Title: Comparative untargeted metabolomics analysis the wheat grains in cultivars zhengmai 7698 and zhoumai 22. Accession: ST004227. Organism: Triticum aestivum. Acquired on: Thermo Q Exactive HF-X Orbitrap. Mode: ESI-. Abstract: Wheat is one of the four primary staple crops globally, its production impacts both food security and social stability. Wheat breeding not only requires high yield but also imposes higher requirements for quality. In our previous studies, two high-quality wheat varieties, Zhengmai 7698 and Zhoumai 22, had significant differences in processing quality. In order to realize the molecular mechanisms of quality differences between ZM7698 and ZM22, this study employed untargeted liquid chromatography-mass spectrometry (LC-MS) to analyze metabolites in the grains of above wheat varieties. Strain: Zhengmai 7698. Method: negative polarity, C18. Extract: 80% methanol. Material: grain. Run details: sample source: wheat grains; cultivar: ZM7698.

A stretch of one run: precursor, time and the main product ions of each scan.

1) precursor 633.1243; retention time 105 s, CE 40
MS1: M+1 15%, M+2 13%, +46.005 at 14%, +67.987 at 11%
(300.989,100)
(482.120,15)
(205.890,15)
(65.918,15)
(410.991,13)
(396.149,13)
(68.927,12)

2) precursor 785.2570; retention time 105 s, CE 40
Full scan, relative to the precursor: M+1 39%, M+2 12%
(300.975,100)
(301.016,59)
(710.459,49)
(159.097,33)
(275.802,27)
(673.659,27)
(506.214,27)

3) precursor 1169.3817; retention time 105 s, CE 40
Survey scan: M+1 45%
(215.267,100)
(300.978,31)
(301.010,15)
(560.951,12)

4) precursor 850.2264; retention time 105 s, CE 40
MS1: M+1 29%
(215.200,100)
(300.994,39)
(215.226,31)
(346.056,15)
(705.319,13)
(293.022,13)
(307.144,12)
(136.148,12)
(146.979,11)
(90.074,10)

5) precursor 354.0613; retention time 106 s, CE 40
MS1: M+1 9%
(354.062,100)
(300.984,58)
(143.045,36)
(80.964,32)
(225.021,21)
(128.036,16)
(179.046,12)
(336.052,12)
(259.798,7)

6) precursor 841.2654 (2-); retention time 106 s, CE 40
(300.989,100)
(710.872,27)
(461.881,21)
(141.190,21)
(1195.772,19)
(158.559,19)

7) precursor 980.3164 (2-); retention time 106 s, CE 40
(300.987,100)
(711.905,29)
(773.551,12)
(321.756,11)
(171.119,10)
(375.742,10)
(1130.128,10)
(165.408,9)
(424.664,9)
(671.516,9)

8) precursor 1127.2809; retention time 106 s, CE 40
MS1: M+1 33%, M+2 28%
(300.973,100)
(301.013,65)
(710.715,53)
(815.372,35)
(130.979,34)
(235.047,33)
(166.881,29)

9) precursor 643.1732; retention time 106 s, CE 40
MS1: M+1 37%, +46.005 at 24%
(300.996,100)
(306.318,40)
(278.881,33)
(250.002,32)
(358.287,32)
(149.127,30)

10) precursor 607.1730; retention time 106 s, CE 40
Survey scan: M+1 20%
(103.004,100)
(59.013,82)
(219.949,72)
(219.975,71)
(102.956,44)
(78.958,38)
(308.084,27)
(102.013,25)
(53.935,25)

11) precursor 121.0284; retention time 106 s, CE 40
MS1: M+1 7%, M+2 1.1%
(121.028,100)
(62.387,10)
(84.183,7)
(62.993,6)
(80.600,6)
(107.907,6)
(68.725,5)
(61.427,5)

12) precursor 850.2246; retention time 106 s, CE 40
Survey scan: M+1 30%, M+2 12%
(300.996,100)
(346.061,18)
(222.944,17)
(519.703,17)
(130.903,16)
(158.113,15)

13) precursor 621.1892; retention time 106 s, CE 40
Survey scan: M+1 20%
(117.019,100)
(300.996,79)
(300.960,45)
(91.013,35)

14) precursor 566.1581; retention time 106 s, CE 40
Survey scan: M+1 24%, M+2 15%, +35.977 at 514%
(61.987,100)
(300.992,31)
(353.179,11)
(386.187,11)
(138.952,9)

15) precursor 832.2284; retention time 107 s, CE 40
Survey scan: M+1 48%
(301.009,100)
(300.966,52)
(709.903,49)
(315.766,33)
(380.103,27)
(189.979,27)
(322.812,24)
(223.929,24)
(413.952,24)
(226.990,23)

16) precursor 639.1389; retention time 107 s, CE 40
(301.002,100)
(631.506,24)
(435.046,24)
(281.024,23)
(174.814,22)

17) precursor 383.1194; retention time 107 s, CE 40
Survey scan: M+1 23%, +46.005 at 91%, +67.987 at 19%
(301.010,100)
(59.013,71)
(71.013,66)
(228.068,54)
(73.029,39)

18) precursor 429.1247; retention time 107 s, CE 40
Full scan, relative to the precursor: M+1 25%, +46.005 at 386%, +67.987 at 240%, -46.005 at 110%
(215.143,100)
(215.117,65)
(300.996,52)
(429.131,52)
(87.008,17)
(349.290,15)
(112.988,14)
(71.088,12)

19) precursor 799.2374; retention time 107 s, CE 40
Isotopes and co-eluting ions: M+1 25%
(300.987,100)
(710.707,27)
(333.920,19)
(517.032,18)
(611.435,16)
(224.972,16)
(320.391,15)
(473.455,15)
(101.126,14)

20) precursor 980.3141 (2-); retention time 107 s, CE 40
(300.977,100)
(711.855,27)
(711.998,27)
(301.019,25)
(493.095,15)
(972.480,15)
(1886.029,14)
(704.833,12)
(344.152,12)
(218.396,11)

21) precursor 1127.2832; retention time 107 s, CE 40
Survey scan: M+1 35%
(216.270,100)
(300.975,41)
(301.007,26)
(393.016,22)
(996.959,22)
(97.089,20)
(261.101,18)
(156.935,18)

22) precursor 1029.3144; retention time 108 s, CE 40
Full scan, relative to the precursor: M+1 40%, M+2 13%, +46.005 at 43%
(215.094,100)
(215.119,21)
(300.972,19)
(301.012,19)
(525.147,14)
(537.893,11)
(162.830,11)
(290.878,11)
(152.873,10)
(74.878,10)

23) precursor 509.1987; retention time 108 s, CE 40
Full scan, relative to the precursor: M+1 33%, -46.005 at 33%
(300.972,100)
(301.014,47)
(445.189,46)
(121.840,27)
(312.100,26)

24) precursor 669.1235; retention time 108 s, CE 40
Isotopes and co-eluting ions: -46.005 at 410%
(301.006,100)
(275.797,52)
(159.074,48)
(581.598,48)
(127.138,46)
(428.792,43)

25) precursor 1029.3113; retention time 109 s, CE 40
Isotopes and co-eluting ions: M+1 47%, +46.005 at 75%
(300.996,100)
(648.714,41)
(115.138,40)
(849.662,38)
(783.381,34)
(466.171,34)
(389.907,32)

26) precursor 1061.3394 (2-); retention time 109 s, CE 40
(300.989,100)
(709.762,29)
(1982.936,18)
(1534.632,18)
(590.728,17)
(292.482,16)
(314.871,14)

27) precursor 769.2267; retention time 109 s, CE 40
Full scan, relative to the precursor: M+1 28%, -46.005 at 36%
(300.977,100)
(583.291,30)
(669.909,28)
(540.532,27)
(301.030,27)
(757.558,27)
(118.055,25)
(334.290,23)
(100.125,21)
(107.965,20)

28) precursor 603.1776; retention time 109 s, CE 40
(603.180,100)
(301.010,69)
(300.967,57)
(98.956,56)
(96.960,54)
(71.013,23)
(58.031,21)
(208.020,21)
(92.931,21)
(495.837,20)

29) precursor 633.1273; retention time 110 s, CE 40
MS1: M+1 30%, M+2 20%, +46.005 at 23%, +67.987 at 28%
(300.990,100)
(560.830,13)
(122.935,12)
(403.065,12)
(442.510,11)
(223.875,11)
(288.690,11)
(205.191,10)
(96.870,10)
(61.033,9)

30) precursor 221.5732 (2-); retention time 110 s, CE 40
(300.982,100)
(92.996,49)
(101.024,46)
(59.013,37)
(192.931,37)
(113.024,31)
(62.549,30)
(71.013,28)
(113.002,23)
(85.029,23)

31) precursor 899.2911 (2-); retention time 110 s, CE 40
(301.007,100)
(221.612,64)
(221.591,48)
(818.033,34)
(300.964,32)
(170.341,31)
(347.398,28)
(240.316,28)
(128.080,24)
(157.305,24)

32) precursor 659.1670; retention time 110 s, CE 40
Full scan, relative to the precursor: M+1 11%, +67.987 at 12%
(300.972,100)
(301.011,94)
(133.014,73)
(342.086,50)
(305.979,47)
(252.313,44)
(75.882,41)
(78.055,38)

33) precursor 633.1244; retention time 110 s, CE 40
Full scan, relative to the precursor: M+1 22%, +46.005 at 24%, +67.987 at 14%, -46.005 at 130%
(301.006,100)
(546.481,24)
(189.002,19)
(265.117,17)
(65.974,17)
(510.390,16)
(54.019,15)

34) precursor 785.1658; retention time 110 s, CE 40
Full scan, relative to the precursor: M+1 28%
(301.004,100)
(712.875,27)
(300.962,23)
(159.053,14)
(285.205,14)
(733.615,12)

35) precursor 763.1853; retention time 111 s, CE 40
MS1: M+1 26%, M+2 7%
(96.959,100)
(218.071,59)
(96.969,25)
(78.958,20)
(300.982,15)
(260.296,10)
(79.089,10)
(207.834,9)

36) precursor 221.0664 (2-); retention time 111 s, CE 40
(221.066,100)
(192.931,41)
(92.996,37)
(59.013,35)
(101.025,32)
(113.002,28)
(85.029,18)
(71.013,18)
(113.024,17)
(161.047,17)

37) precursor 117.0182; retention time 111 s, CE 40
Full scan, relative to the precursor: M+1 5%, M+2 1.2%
(62.419,100)
(95.285,66)
(79.102,58)
(94.190,55)
(91.222,55)

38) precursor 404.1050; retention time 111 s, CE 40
(96.959,100)
(300.985,45)
(61.987,43)
(78.958,7)
(346.059,6)
(86.892,5)
(69.102,4)

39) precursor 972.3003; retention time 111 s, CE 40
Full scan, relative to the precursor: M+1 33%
(215.885,100)
(300.995,31)
(235.412,9)
(120.474,8)

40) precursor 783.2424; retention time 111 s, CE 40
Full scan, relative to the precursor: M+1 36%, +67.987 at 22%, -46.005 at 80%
(214.069,100)
(214.044,45)
(300.997,43)
(610.600,10)
(342.303,9)
(580.965,9)
(62.972,8)

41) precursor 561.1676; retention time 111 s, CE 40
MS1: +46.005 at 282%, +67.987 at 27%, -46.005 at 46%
(301.007,100)
(300.964,41)
(96.960,37)
(85.112,12)
(89.024,12)

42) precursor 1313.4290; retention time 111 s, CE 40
(220.538,100)
(173.551,37)
(377.834,34)
(227.193,33)
(496.250,32)

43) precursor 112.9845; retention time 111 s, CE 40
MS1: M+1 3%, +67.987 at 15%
(62.359,100)
(91.252,70)
(109.123,61)
(73.867,59)
(87.089,56)

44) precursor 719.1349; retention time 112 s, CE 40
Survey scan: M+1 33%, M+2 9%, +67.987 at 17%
(300.988,100)
(109.936,71)
(223.892,64)
(162.091,63)
(71.884,58)
(185.106,58)

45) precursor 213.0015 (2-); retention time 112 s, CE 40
(87.008,100)
(216.831,44)
(127.000,31)
(151.002,17)
(96.970,17)
(168.941,14)
(213.002,13)
(86.970,9)
(300.997,9)
(78.958,7)

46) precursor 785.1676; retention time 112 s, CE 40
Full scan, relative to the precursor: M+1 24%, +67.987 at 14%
(214.757,100)
(300.991,32)
(96.959,11)
(103.024,9)
(348.908,9)
(656.499,9)
(133.174,8)

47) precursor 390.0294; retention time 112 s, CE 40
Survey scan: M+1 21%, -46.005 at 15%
(344.023,100)
(214.748,65)
(310.040,29)
(298.038,25)
(214.789,19)
(300.998,19)
(241.017,15)
(279.992,15)
(103.097,15)
(279.887,14)

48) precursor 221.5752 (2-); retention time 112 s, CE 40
(219.229,100)
(92.995,76)
(192.931,71)
(113.002,70)
(71.013,65)
(59.013,60)
(101.024,55)
(85.029,50)
(219.205,44)
(131.035,42)

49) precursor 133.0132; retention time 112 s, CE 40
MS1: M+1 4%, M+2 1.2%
(83.553,100)
(101.244,95)

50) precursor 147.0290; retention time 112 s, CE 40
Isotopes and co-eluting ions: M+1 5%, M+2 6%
(62.514,100)
(94.282,35)
(83.997,34)
(71.009,33)
(57.269,30)

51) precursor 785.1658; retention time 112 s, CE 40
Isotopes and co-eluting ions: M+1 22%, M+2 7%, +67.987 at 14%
(217.881,100)
(300.997,22)
(480.042,16)
(194.963,14)
(79.106,14)
(379.838,13)

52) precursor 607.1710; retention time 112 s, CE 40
(300.976,100)
(301.018,22)
(53.075,18)
(416.715,17)
(177.031,17)
(354.398,17)
(173.936,16)

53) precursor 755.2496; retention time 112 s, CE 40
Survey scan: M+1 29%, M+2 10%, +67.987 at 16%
(300.985,100)
(159.063,35)
(613.336,34)
(720.310,31)
(398.881,30)
(341.243,29)
(96.957,29)
(637.664,27)

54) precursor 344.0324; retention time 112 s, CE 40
(344.033,100)
(215.207,72)
(215.181,51)
(301.008,19)
(300.968,18)
(310.047,17)
(183.020,16)
(165.992,14)
(128.036,13)
(197.036,13)

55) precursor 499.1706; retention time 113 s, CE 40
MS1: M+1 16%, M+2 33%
(499.172,100)
(300.970,62)
(301.013,56)
(445.190,44)
(81.029,11)
(456.520,11)
(344.973,11)
(346.898,10)

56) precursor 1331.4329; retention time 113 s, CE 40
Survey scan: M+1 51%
(300.995,100)
(709.660,31)
(665.233,19)
(863.124,17)
(1292.272,15)
(702.602,14)
(502.446,14)
(216.122,12)
(686.256,12)

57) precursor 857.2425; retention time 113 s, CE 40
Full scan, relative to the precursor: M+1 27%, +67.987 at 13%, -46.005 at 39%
(300.997,100)
(710.394,19)
(702.026,12)
(79.096,10)
(131.109,9)
(139.978,9)

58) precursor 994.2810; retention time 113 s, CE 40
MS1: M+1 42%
(301.002,100)
(437.341,44)
(521.562,39)
(569.172,38)
(245.879,34)
(120.945,34)
(532.309,31)

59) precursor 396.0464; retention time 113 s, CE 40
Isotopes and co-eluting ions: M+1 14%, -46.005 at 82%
(301.001,100)
(350.040,87)
(328.064,48)
(230.956,32)
(359.998,26)
(352.872,16)
(128.036,14)

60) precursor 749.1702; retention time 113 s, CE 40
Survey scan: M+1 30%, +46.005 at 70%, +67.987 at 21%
(300.971,100)
(289.212,70)
(276.319,64)
(464.084,62)
(301.017,61)
(373.737,60)
(602.176,60)
(124.987,58)
